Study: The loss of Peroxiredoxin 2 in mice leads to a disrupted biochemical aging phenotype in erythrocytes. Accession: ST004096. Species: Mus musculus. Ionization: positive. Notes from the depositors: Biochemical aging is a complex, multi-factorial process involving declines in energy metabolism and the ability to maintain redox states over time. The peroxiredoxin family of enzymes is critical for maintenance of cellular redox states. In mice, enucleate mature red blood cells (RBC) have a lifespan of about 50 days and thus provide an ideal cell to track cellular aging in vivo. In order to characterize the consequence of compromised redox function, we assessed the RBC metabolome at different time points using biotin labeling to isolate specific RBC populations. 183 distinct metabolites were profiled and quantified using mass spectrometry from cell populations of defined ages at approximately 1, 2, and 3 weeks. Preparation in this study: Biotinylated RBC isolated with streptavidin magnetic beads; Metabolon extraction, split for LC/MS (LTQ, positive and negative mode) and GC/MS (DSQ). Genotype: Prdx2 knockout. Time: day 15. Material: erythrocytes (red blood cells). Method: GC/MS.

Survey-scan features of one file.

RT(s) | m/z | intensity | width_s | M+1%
348 | 211.0 | 3.7e5 | 1 | 24
349 | 174.2 | 4.6e5 | 2 | -
360 | 147.1 | 1.4e6 | 2 | 15
360 | 189.2 | 5.2e5 | 2 | 18
360 | 171.1 | 3.0e5 | 2 | -
362 | 192.2 | 2.8e5 | 1 | -
368 | 170.1 | 4.7e5 | 1 | 18
368 | 100.2 | 2.9e5 | 1 | 15
371 | 296.5 | 3.3e6 | 2 | -
371 | 220.7 | 3.4e5 | 1 | -
371 | 297.5 | 1.3e7 | 1 | -
371 | 295.2 | 1.4e6 | 2 | -
371 | 311.2 | 6.5e5 | 1 | -
371 | 224.1 | 4.4e5 | 2 | -
371 | 280.3 | 3.6e5 | 2 | -
371 | 299.1 | 1.9e8 | 1 | 28
371 | 73.0 | 7.8e7 | 1 | 8
371 | 314.1 | 2.8e7 | 1 | 24
371 | 298.0 | 1.9e7 | 1 | -
371 | 133.0 | 1.7e7 | 1 | 15
371 | 283.1 | 1.2e7 | 1 | 22
371 | 207.1 | 1.1e7 | 1 | 24
371 | 211.0 | 9.7e6 | 1 | 14
371 | 147.1 | 7.7e6 | 2 | 15
371 | 191.1 | 7.6e6 | 1 | -
371 | 193.0 | 7.6e6 | 1 | 17
371 | 296.9 | 7.3e6 | 2 | -
371 | 225.1 | 6.0e6 | 1 | 17
371 | 131.0 | 3.7e6 | 1 | -
371 | 295.8 | 3.5e6 | 1 | -
371 | 59.1 | 2.8e6 | 1 | 11
371 | 313.1 | 2.8e6 | 1 | -
371 | 205.2 | 2.6e6 | 2 | -
371 | 192.1 | 2.3e6 | 1 | -
371 | 77.0 | 2.3e6 | 1 | -
371 | 115.0 | 2.2e6 | 2 | -
371 | 189.1 | 2.1e6 | 1 | -
371 | 119.0 | 1.8e6 | 2 | -
371 | 210.1 | 1.7e6 | 1 | -
371 | 294.7 | 1.7e6 | 2 | -
371 | 181.0 | 1.7e6 | 1 | 19
371 | 137.0 | 1.6e6 | 1 | 12
371 | 206.1 | 1.5e6 | 1 | -
371 | 121.0 | 1.5e6 | 1 | -
371 | 71.1 | 1.5e6 | 2 | -
371 | 103.0 | 1.4e6 | 1 | -
371 | 221.1 | 1.4e6 | 1 | -
371 | 117.1 | 1.3e6 | 1 | -
371 | 312.5 | 1.3e6 | 2 | -
371 | 151.0 | 1.2e6 | 1 | 13
371 | 269.1 | 1.2e6 | 1 | 21
371 | 162.1 | 1.2e6 | 1 | -
371 | 282.1 | 1.0e6 | 2 | -
371 | 293.6 | 9.3e5 | 2 | -
371 | 165.0 | 9.2e5 | 1 | -
371 | 267.0 | 8.8e5 | 1 | -
371 | 61.1 | 8.4e5 | 1 | 12
371 | 177.0 | 8.4e5 | 1 | -
371 | 179.0 | 8.1e5 | 1 | -
371 | 294.1 | 8.0e5 | 1 | -
371 | 136.1 | 7.9e5 | 1 | -
371 | 57.1 | 7.7e5 | 2 | -
371 | 146.0 | 7.2e5 | 1 | -
371 | 116.2 | 7.0e5 | 1 | -
371 | 183.0 | 6.9e5 | 1 | 14
371 | 58.1 | 6.9e5 | 2 | -
371 | 180.2 | 6.6e5 | 2 | -
371 | 281.2 | 6.0e5 | 1 | -
371 | 70.1 | 6.0e5 | 2 | -
371 | 163.1 | 5.7e5 | 1 | 20
371 | 167.0 | 5.5e5 | 2 | 16
371 | 223.1 | 5.5e5 | 1 | -
371 | 253.0 | 5.3e5 | 1 | -
371 | 118.1 | 5.2e5 | 1 | -
371 | 222.2 | 5.0e5 | 1 | -
371 | 120.0 | 5.0e5 | 2 | -
371 | 89.1 | 5.0e5 | 1 | -
371 | 87.1 | 4.9e5 | 1 | -
371 | 145.2 | 4.8e5 | 1 | -
371 | 65.1 | 4.5e5 | 1 | -
371 | 268.1 | 4.3e5 | 1 | -
371 | 286.1 | 4.2e5 | 2 | 23
371 | 178.0 | 4.0e5 | 1 | -
371 | 204.0 | 4.0e5 | 2 | -
371 | 55.1 | 4.0e5 | 1 | -
371 | 255.1 | 4.0e5 | 1 | 22
371 | 123.0 | 3.9e5 | 1 | 16
371 | 78.1 | 3.8e5 | 1 | -
371 | 107.0 | 3.8e5 | 1 | -
371 | 188.2 | 3.6e5 | 2 | -
371 | 291.5 | 3.4e5 | 2 | -
371 | 90.1 | 3.2e5 | 2 | -
371 | 122.0 | 3.2e5 | 1 | -
371 | 197.1 | 3.2e5 | 2 | -
371 | 204.4 | 3.1e5 | 3 | -
371 | 85.1 | 3.0e5 | 2 | -
371 | 130.2 | 2.9e5 | 2 | -
371 | 290.1 | 2.8e5 | 1 | -
372 | 72.0 | 4.2e6 | 2 | -
372 | 91.1 | 3.8e6 | 1 | -
372 | 92.1 | 2.7e6 | 1 | 9
372 | 190.2 | 1.7e6 | 2 | -
372 | 132.1 | 1.6e6 | 2 | -
372 | 105.0 | 1.2e6 | 1 | -
372 | 312.0 | 6.6e5 | 2 | -
372 | 104.0 | 3.9e5 | 2 | -
372 | 102.1 | 3.4e5 | 1 | -
372 | 79.1 | 3.0e5 | 1 | -
372 | 56.1 | 2.8e5 | 2 | -
374 | 170.1 | 6.8e5 | 1 | 22
374 | 100.0 | 2.9e5 | 1 | 13
374 | 128.0 | 2.8e5 | 2 | -
385 | 73.0 | 1.5e6 | 3 | 12
386 | 142.2 | 9.4e5 | 1 | -
405 | 73.1 | 2.4e6 | 1 | -
406 | 207.1 | 1.3e6 | 3 | 23
406 | 72.3 | 3.0e5 | 3 | -
407 | 144.2 | 2.7e5 | 1 | -
411 | 73.2 | 4.6e5 | 3 | -
413 | 146.7 | 3.0e5 | 1 | -
414 | 188.1 | 3.4e5 | 2 | -
414 | 73.1 | 3.3e6 | 1 | 12
414 | 204.2 | 2.9e6 | 1 | 21
414 | 218.1 | 2.1e6 | 1 | 19
414 | 147.1 | 8.7e5 | 1 | 18
414 | 72.3 | 3.7e5 | 2 | -
414 | 188.2 | 3.7e5 | 2 | -
414 | 133.1 | 3.4e5 | 1 | 6
414 | 100.1 | 5.0e5 | 1 | -
415 | 241.1 | 3.0e6 | 1 | 27
415 | 256.1 | 6.7e5 | 1 | 22
415 | 113.1 | 4.2e5 | 1 | -
415 | 255.2 | 3.2e5 | 1 | -
415 | 240.2 | 4.0e5 | 1 | -
422 | 216.2 | 4.5e5 | 1 | 15
422 | 72.1 | 4.1e5 | 1 | -
422 | 75.1 | 2.8e5 | 2 | -
426 | 112.1 | 2.8e5 | 1 | -
426 | 73.0 | 1.0e6 | 3 | -
444 | 125.9 | 3.6e6 | 1 | -
444 | 75.1 | 3.2e5 | 1 | -
444 | 126.2 | 3.3e6 | 2 | 11
444 | 125.2 | 3.2e5 | 1 | -
470 | 92.1 | 3.9e6 | 1 | 9
470 | 190.2 | 1.0e6 | 1 | 20
470 | 57.1 | 6.8e5 | 1 | -
470 | 281.1 | 6.7e5 | 1 | 17
470 | 147.2 | 6.5e5 | 4 | -
470 | 133.1 | 4.4e5 | 1 | -
470 | 105.1 | 3.1e5 | 2 | -
470 | 91.1 | 3.7e6 | 1 | -
470 | 73.0 | 1.5e6 | 1 | 11
470 | 77.1 | 3.8e5 | 2 | -
470 | 65.1 | 3.5e5 | 1 | -
470 | 146.6 | 3.5e5 | 2 | -
470 | 78.1 | 3.5e5 | 1 | -
470 | 90.0 | 3.3e5 | 2 | -
484 | 196.1 | 8.4e6 | 1 | 19
484 | 147.1 | 8.9e5 | 2 | -
484 | 195.2 | 6.6e5 | 1 | -
484 | 77.1 | 5.4e5 | 1 | -
484 | 194.2 | 3.7e5 | 1 | -
484 | 73.0 | 3.9e6 | 1 | 11
484 | 270.2 | 4.7e5 | 1 | 26
484 | 72.0 | 3.0e5 | 1 | -
487 | 232.1 | 7.2e5 | 1 | 21
489 | 156.1 | 3.9e6 | 1 | 14
489 | 73.0 | 2.7e6 | 1 | 12
489 | 147.1 | 1.1e6 | 1 | 18
489 | 155.3 | 3.9e5 | 1 | -
489 | 230.2 | 3.6e5 | 2 | -
489 | 258.2 | 3.2e5 | 1 | 15
489 | 72.1 | 3.1e5 | 1 | -
503 | 115.1 | 3.2e5 | 1 | -
503 | 73.1 | 7.0e5 | 2 | -
528 | 142.1 | 1.1e6 | 1 | 14
528 | 70.1 | 5.5e5 | 1 | -
529 | 73.0 | 1.2e6 | 1 | -
529 | 246.2 | 9.8e5 | 1 | 18
529 | 128.1 | 3.5e5 | 1 | -
529 | 75.0 | 2.9e5 | 3 | -
530 | 147.1 | 5.7e5 | 4 | -
545 | 451.2 | 6.3e5 | 1 | 34
545 | 73.1 | 6.1e5 | 2 | 13
558 | 92.1 | 3.2e6 | 1 | 9
558 | 91.1 | 2.6e6 | 1 | -
558 | 218.3 | 8.8e5 | 1 | -
558 | 57.1 | 3.1e5 | 1 | -
558 | 105.1 | 2.8e5 | 1 | -
558 | 90.4 | 5.5e5 | 2 | -
558 | 133.1 | 3.7e5 | 1 | -
561 | 277.2 | 3.8e6 | 1 | 22
561 | 221.2 | 6.4e5 | 1 | -
561 | 261.2 | 2.7e5 | 1 | -
561 | 73.0 | 5.0e6 | 1 | 8
561 | 292.3 | 1.8e6 | 1 | 19
561 | 57.1 | 8.1e5 | 1 | 9
561 | 276.3 | 3.4e5 | 1 | -
565 | 84.1 | 3.7e5 | 1 | -
568 | 260.3 | 3.2e5 | 1 | 21
568 | 72.7 | 2.8e5 | 3 | -
574 | 73.0 | 6.3e6 | 1 | 10
574 | 227.2 | 3.5e6 | 1 | 22
574 | 147.1 | 3.0e6 | 1 | 15
574 | 203.2 | 2.0e6 | 1 | 20
574 | 317.2 | 9.1e5 | 1 | 26
574 | 156.1 | 7.6e5 | 1 | 13
574 | 128.1 | 7.3e5 | 1 | -
574 | 216.2 | 7.1e5 | 1 | 22
574 | 126.0 | 6.4e5 | 1 | -
574 | 211.2 | 4.6e5 | 1 | 21
574 | 226.3 | 4.4e5 | 1 | -
574 | 155.2 | 4.1e5 | 1 | -
574 | 188.2 | 3.9e5 | 1 | -
574 | 133.1 | 2.9e5 | 1 | 13
574 | 200.2 | 2.7e5 | 1 | -
574 | 72.2 | 5.9e5 | 1 | -
583 | 243.2 | 3.1e5 | 1 | 15
583 | 73.0 | 1.2e7 | 1 | -
583 | 75.0 | 8.3e6 | 1 | 7
583 | 117.0 | 8.2e6 | 1 | 10
583 | 271.3 | 8.0e6 | 1 | 21
583 | 129.1 | 3.5e6 | 1 | -
583 | 132.1 | 2.5e6 | 1 | -
583 | 145.1 | 2.3e6 | 1 | 16
583 | 55.1 | 2.0e6 | 1 | -
583 | 74.1 | 1.5e6 | 1 | -
583 | 131.1 | 1.5e6 | 1 | -
583 | 116.1 | 1.3e6 | 1 | -
583 | 72.1 | 9.6e5 | 1 | -
583 | 69.1 | 8.5e5 | 1 | -
583 | 270.3 | 7.2e5 | 2 | -
583 | 130.1 | 7.1e5 | 1 | -
583 | 57.1 | 5.3e5 | 1 | -
583 | 133.1 | 4.8e5 | 1 | -
583 | 227.2 | 4.5e5 | 1 | -
583 | 67.0 | 3.5e5 | 1 | -
583 | 95.1 | 3.4e5 | 1 | -
583 | 81.1 | 3.2e5 | 1 | -
583 | 61.1 | 3.2e5 | 1 | 9
583 | 128.2 | 3.2e5 | 2 | -
583 | 71.1 | 3.0e5 | 1 | -
583 | 98.1 | 3.0e5 | 1 | -
583 | 201.3 | 2.9e5 | 1 | -
583 | 143.1 | 2.9e5 | 1 | -
583 | 115.1 | 2.8e5 | 1 | -
583 | 59.1 | 2.7e5 | 1 | -
584 | 299.1 | 4.4e5 | 1 | 31
584 | 357.2 | 3.3e5 | 1 | 33
590 | 253.0 | 5.5e5 | 1 | 28
590 | 73.1 | 1.0e6 | 2 | -
590 | 156.1 | 8.2e5 | 1 | 20
590 | 155.1 | 5.4e5 | 1 | -
590 | 75.0 | 3.4e5 | 2 | -
601 | 299.2 | 3.9e5 | 2 | -
602 | 218.1 | 1.9e7 | 1 | 19
602 | 147.1 | 4.0e6 | 1 | 16
602 | 228.1 | 3.3e6 | 1 | 18
602 | 227.2 | 2.1e6 | 1 | -
602 | 217.3 | 1.5e6 | 2 | -
602 | 300.2 | 1.1e6 | 1 | 29
602 | 224.4 | 4.2e5 | 2 | -
602 | 101.1 | 4.1e5 | 1 | -
602 | 130.1 | 3.8e5 | 2 | -
602 | 145.5 | 3.7e5 | 2 | -
602 | 302.2 | 3.6e5 | 1 | -
602 | 211.1 | 3.5e5 | 1 | -
602 | 73.0 | 2.1e7 | 1 | 8
602 | 226.1 | 7.7e6 | 2 | -
602 | 100.1 | 1.9e6 | 1 | -
602 | 216.8 | 1.1e6 | 2 | -
602 | 225.3 | 1.0e6 | 1 | -
602 | 216.1 | 8.2e5 | 2 | -
602 | 125.0 | 7.5e5 | 1 | 15
602 | 131.1 | 6.2e5 | 1 | -
602 | 133.1 | 5.9e5 | 1 | -
602 | 132.1 | 5.4e5 | 1 | -
602 | 146.1 | 4.9e5 | 1 | -
602 | 59.1 | 4.9e5 | 1 | -
602 | 103.1 | 3.2e5 | 1 | 15
602 | 99.2 | 2.9e5 | 1 | -
607 | 73.1 | 8.2e5 | 2 | -
607 | 257.2 | 3.1e5 | 1 | 24
607 | 142.2 | 6.2e5 | 1 | 14
620 | 75.0 | 2.9e5 | 2 | -
631 | 73.1 | 1.5e6 | 2 | 11
631 | 188.2 | 2.7e5 | 1 | -
636 | 246.3 | 6.6e5 | 1 | 8
636 | 105.1 | 2.7e5 | 1 | -
636 | 92.1 | 3.4e6 | 1 | 9
636 | 91.1 | 2.6e6 | 1 | -
636 | 57.1 | 4.2e5 | 1 | 8
636 | 133.3 | 2.9e5 | 1 | -
636 | 90.1 | 2.7e5 | 1 | -
644 | 156.2 | 7.8e5 | 1 | 17
644 | 230.2 | 6.0e5 | 1 | -
644 | 318.3 | 5.7e5 | 1 | 28
644 | 147.1 | 5.3e5 | 3 | 19
644 | 154.1 | 2.7e5 | 2 | -
644 | 100.1 | 2.7e5 | 1 | 14
644 | 73.0 | 2.9e6 | 1 | -
644 | 174.2 | 1.9e6 | 1 | 21
644 | 317.3 | 1.5e6 | 1 | -
644 | 128.1 | 6.3e5 | 1 | -
644 | 74.0 | 4.0e5 | 1 | -
644 | 75.0 | 2.9e5 | 2 | -
681 | 132.2 | 4.4e5 | 2 | -
681 | 73.1 | 2.5e6 | 1 | -
681 | 117.1 | 1.9e6 | 1 | 11
681 | 313.3 | 1.6e6 | 1 | 23
681 | 75.0 | 1.5e6 | 1 | 10
681 | 129.1 | 6.4e5 | 1 | -
681 | 145.1 | 6.2e5 | 1 | -
681 | 74.1 | 5.3e5 | 1 | -
681 | 55.1 | 4.7e5 | 1 | -
681 | 131.0 | 3.5e5 | 1 | -
681 | 57.1 | 2.9e5 | 1 | 11
692 | 73.1 | 8.6e5 | 2 | 11
692 | 305.1 | 6.8e5 | 1 | 27
692 | 217.2 | 6.5e5 | 1 | -
692 | 191.1 | 3.9e5 | 1 | 21
692 | 318.2 | 3.3e5 | 1 | 31
697 | 92.1 | 4.7e6 | 1 | 8
697 | 91.1 | 3.6e6 | 1 | -
697 | 274.3 | 9.2e5 | 1 | 30
697 | 133.1 | 5.7e5 | 1 | -
697 | 57.1 | 5.0e5 | 1 | 9
697 | 90.3 | 4.0e5 | 1 | -
697 | 105.1 | 3.6e5 | 1 | -
697 | 55.2 | 3.1e5 | 1 | -
697 | 71.1 | 2.8e5 | 1 | -
715 | 299.2 | 9.3e5 | 1 | 32
715 | 73.1 | 7.1e5 | 2 | -
715 | 211.1 | 5.1e5 | 1 | 16
715 | 297.2 | 3.1e5 | 1 | -
715 | 315.2 | 2.8e5 | 1 | 18
721 | 73.0 | 1.4e6 | 1 | 8
721 | 147.1 | 5.4e5 | 2 | 19
721 | 299.2 | 3.9e5 | 1 | -
723 | 72.2 | 2.7e5 | 1 | -
724 | 75.0 | 7.0e5 | 2 | -
724 | 117.0 | 5.1e5 | 1 | 9
724 | 55.1 | 4.1e5 | 1 | -
724 | 129.0 | 3.7e5 | 1 | -
729 | 73.1 | 1.7e6 | 1 | -
729 | 341.3 | 9.3e5 | 1 | 27
729 | 132.1 | 6.0e5 | 1 | -
729 | 145.2 | 4.1e5 | 1 | -
729 | 117.1 | 1.5e6 | 1 | 10
729 | 75.0 | 8.8e5 | 1 | 10
729 | 129.0 | 6.5e5 | 1 | -
729 | 74.1 | 3.6e5 | 1 | -
729 | 55.1 | 3.5e5 | 1 | -
729 | 131.1 | 3.2e5 | 2 | -
741 | 204.2 | 4.9e5 | 1 | 23
744 | 302.4 | 5.8e5 | 1 | 29
745 | 92.1 | 3.9e6 | 1 | 8
745 | 91.1 | 2.8e6 | 1 | -
745 | 57.1 | 6.3e5 | 1 | 4
745 | 55.1 | 4.2e5 | 1 | -
745 | 133.2 | 4.2e5 | 1 | 18
745 | 105.1 | 3.1e5 | 1 | -
750 | 147.1 | 4.1e5 | 4 | -
755 | 73.1 | 7.6e5 | 2 | -
755 | 75.0 | 5.7e5 | 1 | 12
755 | 79.1 | 3.2e5 | 2 | -
784 | 330.3 | 7.1e5 | 1 | 20
784 | 104.2 | 2.7e5 | 1 | -
784 | 92.1 | 4.6e6 | 1 | 10
784 | 91.1 | 3.3e6 | 1 | -
784 | 57.1 | 5.9e5 | 1 | 6
784 | 71.1 | 3.7e5 | 1 | -
784 | 55.1 | 3.5e5 | 1 | -
784 | 133.1 | 3.3e5 | 1 | -
784 | 105.1 | 3.3e5 | 1 | -
787 | 149.1 | 3.1e5 | 2 | 16
792 | 75.0 | 3.2e5 | 10 | 12
802 | 147.1 | 4.8e5 | 8 | -
802 | 73.1 | 1.2e6 | 2 | -
820 | 206.6 | 2.7e5 | 1 | -
825 | 72.6 | 3.2e5 | 3 | -
831 | 72.6 | 3.5e5 | 1 | -
858 | 72.4 | 2.9e5 | 3 | -
864 | 315.2 | 2.8e5 | 1 | 33
865 | 72.5 | 3.2e5 | 3 | -
867 | 206.4 | 4.9e5 | 3 | -
879 | 119.1 | 3.1e5 | 2 | 13
879 | 280.6 | 2.8e5 | 2 | -
882 | 359.4 | 1.6e6 | 1 | 35
882 | 261.3 | 9.1e5 | 2 | 29
882 | 358.4 | 7.4e5 | 1 | -
882 | 449.5 | 4.5e5 | 1 | 33
883 | 333.4 | 2.7e6 | 1 | 28
883 | 374.4 | 2.0e6 | 1 | 28
883 | 373.5 | 1.5e6 | 1 | -
883 | 151.2 | 1.3e6 | 2 | -
883 | 76.1 | 1.3e6 | 2 | -
883 | 125.1 | 1.3e6 | 2 | -
883 | 165.2 | 1.0e6 | 2 | -
883 | 150.2 | 9.1e5 | 2 | -
